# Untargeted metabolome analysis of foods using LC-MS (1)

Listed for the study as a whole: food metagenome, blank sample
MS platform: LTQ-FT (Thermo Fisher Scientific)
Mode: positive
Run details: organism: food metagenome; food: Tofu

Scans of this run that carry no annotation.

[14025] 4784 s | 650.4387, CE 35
strong (>30%): 183.9549 632.5298
medium (5-30%): 303.2120 346.0117 380.9581 394.3806 411.2174 491.5889 496.4792 497.6999 503.9444 520.4328 524.3729 528.4696 536.2789 549.8279 568.8571 576.2397 590.6995 614.1859 615.3148 633.1325

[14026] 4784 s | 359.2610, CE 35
strong (>30%): 341.2828
medium (5-30%): 251.2703 265.2655
weak (<5%): 310.2436

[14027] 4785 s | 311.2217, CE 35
strong (>30%): 293.1883
medium (5-30%): 253.1033 275.2250

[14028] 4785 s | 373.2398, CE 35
strong (>30%): 279.1223 355.3896
medium (5-30%): 110.9518 126.8773 130.8717 146.9746 161.0731 186.9401 229.2729 243.2372 255.2109 275.1023 281.2887 283.2704 285.0463 301.3448 326.8035 337.2143 354.7697 356.2026
weak (<5%): 188.9184 197.2398

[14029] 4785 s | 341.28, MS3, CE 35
strong (>30%): 323.1543
medium (5-30%): 134.9416 149.1309 173.2244 187.0775 235.4891 251.4343 255.0302 288.9946
weak (<5%): 146.9899 159.1349 285.3973

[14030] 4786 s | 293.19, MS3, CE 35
strong (>30%): 275.3305
medium (5-30%): 138.8622 151.1141 155.0197 163.1448 183.0955 195.2135 199.2207 203.3133 205.1246 209.1736 215.1311 217.0686 231.1343 235.2447 251.0733 257.0851
weak (<5%): 111.1492 135.2272 177.1917 196.9312 239.3156

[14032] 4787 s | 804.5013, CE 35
strong (>30%): 628.5464 668.5386 768.4618 786.4123
medium (5-30%): 627.5763 645.4167 646.3649 686.3618 750.5731
weak (<5%): 545.2631

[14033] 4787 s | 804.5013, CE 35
strong (>30%): 628.4158 629.4846 646.3057 668.5706 669.5040 768.3015 769.3701 786.3898 787.3755
medium (5-30%): 505.3521 506.3696 647.2746 686.3613 750.2953 751.5493
weak (<5%): 546.5723 645.3485 687.4875 770.3357

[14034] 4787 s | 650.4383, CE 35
strong (>30%): 184.1499 449.4970
medium (5-30%): 206.1989 336.1533 381.1993 393.9042 408.1738 436.2375 474.2294 520.5787 530.4492 549.2192 550.2499 562.6208 596.5374 606.3417 614.7485 615.3489 622.7398 631.1808 632.0999
weak (<5%): 327.3594

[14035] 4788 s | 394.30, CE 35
strong (>30%): 229.2112 323.2339 341.0925 375.6854 376.4543 377.2675 384.8557
medium (5-30%): 143.1395 145.1354 180.0586 191.0798 197.0161 210.2687 215.2229 268.8317 294.1630 307.2892 309.2764 336.2956 345.0902 359.2061 386.0248

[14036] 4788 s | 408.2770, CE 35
strong (>30%): 323.1582 324.1029 341.1701 367.0775 390.3528
medium (5-30%): 172.9339 182.9480 213.0565 265.2335 271.2255 278.0581 284.2027 285.1996 307.0483 313.0725 337.3923 344.2047 355.2307 358.7722 362.1079 376.9786 391.2521

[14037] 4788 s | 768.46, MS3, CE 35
strong (>30%): 627.4930 750.5641
medium (5-30%): 277.1501 505.3920 670.7642
